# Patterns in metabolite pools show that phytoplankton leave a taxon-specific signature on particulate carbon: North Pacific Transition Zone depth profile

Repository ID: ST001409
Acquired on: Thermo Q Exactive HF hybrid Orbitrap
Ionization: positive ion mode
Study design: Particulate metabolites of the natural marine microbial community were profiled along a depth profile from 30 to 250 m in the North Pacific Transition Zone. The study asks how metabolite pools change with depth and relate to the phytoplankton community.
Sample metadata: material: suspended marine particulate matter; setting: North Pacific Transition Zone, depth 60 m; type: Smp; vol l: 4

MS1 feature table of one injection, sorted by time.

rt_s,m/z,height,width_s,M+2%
862,155.982,1.3e5,74,-
862,138.066,1.3e5,4,-
862,127.050,1.3e5,4,-
862,135.077,1.3e5,4,-
862,152.047,1.3e5,4,-
862,228.069,1.3e5,4,-
862,280.263,1.3e5,43,-
862,139.087,1.3e5,4,-
862,60.056,1.2e5,5,-
862,140.118,1.2e5,4,-
862,150.103,1.2e5,4,-
862,210.160,1.2e5,18,-
862,153.077,1.2e5,5,-
862,147.076,1.1e5,4,-
862,148.060,1.0e5,5,-
862,336.326,1.0e5,5,-
862,157.097,1.0e5,5,-
862,163.098,1.0e5,5,-
862,228.196,1.0e5,8,-
862,352.980,9.4e4,28,-
862,155.082,9.3e4,6,-
862,88.051,9.2e4,5,-
862,266.223,9.1e4,5,-
862,149.082,9.0e4,41,-
862,100.040,8.9e4,6,-
862,207.124,8.6e4,12,-
862,92.071,8.5e4,15,-
862,86.097,8.1e4,5,-
862,312.910,7.9e4,79,-
862,127.062,7.7e4,4,-
862,168.077,7.3e4,10,-
862,193.108,7.3e4,6,-
862,277.199,7.2e4,5,-
862,120.102,7.2e4,5,-
862,130.134,7.1e4,4,-
862,147.113,7.0e4,5,-
862,72.045,6.9e4,10,-
862,172.133,6.7e4,44,-
862,169.097,6.6e4,4,-
862,274.274,6.3e4,7,-
862,153.102,6.1e4,5,-
862,313.143,6.1e4,19,-
862,318.112,6.1e4,43,-
862,167.154,5.9e4,3,-
862,137.082,5.6e4,5,-
862,137.071,5.6e4,6,-
862,130.050,5.5e4,19,-
862,180.113,5.5e4,5,-
862,288.290,5.5e4,6,-
862,136.062,5.3e4,11,-
862,167.081,5.3e4,14,-
862,144.102,5.1e4,11,-
862,134.071,4.9e4,10,-
862,150.112,4.9e4,14,-
862,191.093,4.8e4,6,-
862,153.139,4.8e4,8,-
862,175.087,4.8e4,9,-
862,308.990,4.6e4,87,-
862,145.076,4.5e4,43,-
862,119.069,4.5e4,17,-
862,234.077,4.5e4,15,-
862,177.113,4.5e4,7,-
862,270.279,4.1e4,92,-
862,210.112,3.9e4,8,-
862,108.057,3.9e4,14,-
862,178.097,3.9e4,5,-
862,187.108,3.9e4,10,-
862,138.091,3.9e4,58,-
862,134.118,3.8e4,7,-
862,162.103,3.8e4,96,-
862,354.978,3.7e4,15,-
862,158.027,3.7e4,24,-
862,149.071,3.6e4,8,-
862,96.081,3.5e4,11,-
862,133.105,3.4e4,14,-
862,222.149,3.3e4,18,-
864,124.004,3.8e4,27,-
865,203.150,1.4e5,9,-
866,369.050,3.9e4,5,-
867,224.979,1.4e5,5,-
867,242.977,1.2e5,5,-
867,327.993,1.1e5,5,-
867,260.988,4.1e4,4,-
867,326.925,3.6e4,5,-
868,223.023,6.2e4,7,-
868,406.984,5.3e4,21,-
868,108.081,3.4e4,82,-
869,219.899,4.6e4,42,-
869,463.925,1.2e5,49,-
869,115.059,1.1e5,5,-
870,134.027,2.4e5,27,-
870,115.557,2.2e5,24,-
870,134.025,2.1e5,32,-
870,103.051,2.0e5,31,-
870,122.547,1.7e5,58,-
870,462.929,1.2e5,39,-
870,880.987,9.7e4,12,-
870,766.992,9.5e4,6,-
870,798.823,7.4e4,30,-
870,335.964,5.5e4,46,-
